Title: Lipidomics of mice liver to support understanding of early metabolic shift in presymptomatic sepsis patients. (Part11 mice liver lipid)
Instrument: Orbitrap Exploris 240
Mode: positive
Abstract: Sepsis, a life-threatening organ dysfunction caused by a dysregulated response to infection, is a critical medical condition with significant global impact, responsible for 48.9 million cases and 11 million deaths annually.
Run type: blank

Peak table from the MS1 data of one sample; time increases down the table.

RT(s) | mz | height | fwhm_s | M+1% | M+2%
1211 | 339.345 | 5.7e4 | 28 | - | -
1211 | 783.576 | 5.3e4 | 7 | - | -
1211 | 363.310 | 5.1e4 | 7 | - | -
1212 | 718.529 | 7.7e4 | 7 | - | -
1212 | 933.693 | 7.3e4 | 14 | - | -
1212 | 766.563 | 6.9e4 | 7 | - | -
1212 | 762.821 | 6.6e4 | 17 | - | -
1212 | 485.388 | 5.2e4 | 9 | - | -
1212 | 953.042 | 4.9e4 | 12 | - | -
1212 | 811.605 | 1.2e5 | 34 | - | -
1212 | 808.593 | 9.0e4 | 29 | - | -
1212 | 709.824 | 6.2e4 | 5 | - | -
1213 | 229.109 | 1.1e5 | 90 | - | -
1213 | 782.582 | 8.8e4 | 32 | - | -
1213 | 719.534 | 6.6e4 | 18 | - | -
1213 | 1014.751 | 5.5e4 | 17 | - | -
1213 | 436.400 | 5.3e4 | 27 | - | -
1213 | 775.688 | 4.9e4 | 9 | - | -
1214 | 624.138 | 1.3e5 | 9 | - | -
1214 | 578.438 | 8.6e4 | 14 | - | -
1214 | 780.573 | 6.7e4 | 9 | - | -
1214 | 848.628 | 6.5e4 | 9 | - | -
1214 | 595.372 | 6.2e4 | 4 | - | -
1214 | 300.202 | 5.0e4 | 8 | - | -
1214 | 665.499 | 1.4e5 | 117 | - | -
1214 | 478.844 | 7.7e4 | 137 | - | -
1214 | 498.363 | 4.8e4 | 5 | - | -
1214 | 614.449 | 4.6e4 | 9 | - | -
1215 | 837.291 | 9.6e4 | 16 | - | -
1215 | 320.960 | 4.6e4 | 9 | - | -
1216 | 868.646 | 1.2e5 | 42 | - | -
1216 | 755.552 | 9.3e4 | 10 | - | -
1216 | 834.617 | 7.4e4 | 7 | - | -
1216 | 728.536 | 7.2e4 | 20 | - | -
1216 | 251.047 | 7.0e4 | 14 | - | -
1216 | 792.575 | 6.8e4 | 7 | - | -
1216 | 559.425 | 5.1e4 | 5 | - | -
1216 | 696.845 | 4.8e4 | 14 | - | -
1216 | 495.834 | 4.5e4 | 4 | - | -
1216 | 687.507 | 1.3e5 | 26 | - | -
1216 | 695.022 | 1.0e5 | 59 | - | -
1216 | 427.267 | 7.9e4 | 276 | - | -
1216 | 830.610 | 7.7e4 | 12 | - | -
1216 | 1101.315 | 7.6e4 | 121 | - | -
1216 | 1043.773 | 6.7e4 | 20 | - | -
1216 | 549.860 | 5.3e4 | 12 | - | -
1216 | 750.796 | 5.0e4 | 9 | - | -
1217 | 796.581 | 1.0e5 | 18 | - | -
1217 | 521.829 | 6.8e4 | 5 | - | -
1217 | 736.041 | 5.1e4 | 8 | - | -
1217 | 1041.633 | 4.9e4 | 7 | - | -
1217 | 573.441 | 4.9e4 | 3 | - | -
1218 | 738.043 | 8.0e4 | 8 | - | -
1218 | 833.607 | 7.1e4 | 18 | - | -
1218 | 840.126 | 1.3e5 | 90 | - | -
1218 | 861.632 | 7.9e4 | 25 | - | -
1218 | 779.579 | 7.3e4 | 9 | - | -
1218 | 718.532 | 6.7e4 | 14 | - | -
1218 | 734.050 | 6.3e4 | 6 | - | -
1218 | 514.875 | 5.2e4 | 5 | - | -
1218 | 893.659 | 4.6e4 | 6 | - | -
1219 | 1071.792 | 7.6e4 | 57 | - | -
1219 | 477.301 | 5.6e4 | 4 | - | -
1219 | 553.459 | 5.5e4 | 41 | - | -
1219 | 972.722 | 4.8e4 | 7 | - | -
1219 | 543.842 | 7.1e4 | 48 | - | -
1219 | 363.310 | 6.2e4 | 5 | - | -
1219 | 775.566 | 5.9e4 | 9 | - | -
1220 | 662.832 | 1.3e5 | 4 | - | -
1220 | 604.790 | 9.4e4 | 68 | - | -
1220 | 529.414 | 6.1e4 | 9 | - | -
1220 | 353.266 | 5.2e4 | 6 | - | -
1220 | 466.374 | 5.0e4 | 13 | - | -
1220 | 953.581 | 4.8e4 | 7 | - | -
1221 | 799.588 | 6.7e4 | 9 | - | -
1221 | 1008.731 | 6.2e4 | 18 | - | -
1221 | 218.920 | 2.0e5 | 176 | - | -
1221 | 777.576 | 1.0e5 | 12 | - | -
1221 | 714.526 | 8.8e4 | 10 | - | -
1221 | 875.986 | 8.6e4 | 40 | - | -
1221 | 821.606 | 6.3e4 | 5 | - | -
1221 | 748.310 | 5.8e4 | 9 | - | -
1221 | 1130.333 | 5.2e4 | 11 | - | -
1222 | 741.547 | 7.9e4 | 8 | - | -
1222 | 705.519 | 7.5e4 | 30 | - | -
1223 | 220.003 | 6.1e4 | 26 | - | -
1223 | 784.576 | 5.7e4 | 12 | - | -
1223 | 535.335 | 6.7e4 | 11 | - | -
1223 | 695.519 | 6.1e4 | 9 | - | -
1223 | 818.275 | 5.9e4 | 3 | - | -
1223 | 699.515 | 5.6e4 | 5 | - | -
1223 | 838.614 | 5.1e4 | 4 | - | -
1223 | 732.446 | 5.1e4 | 7 | - | -
1224 | 549.416 | 1.0e5 | 143 | - | -
1224 | 723.582 | 6.7e4 | 49 | - | -
1224 | 672.527 | 5.8e4 | 20 | - | -
1224 | 378.900 | 5.8e4 | 23 | - | -
1224 | 475.414 | 5.1e4 | 3 | - | -
1225 | 628.500 | 9.3e4 | 45 | - | -
1225 | 311.929 | 6.7e4 | 29 | - | -
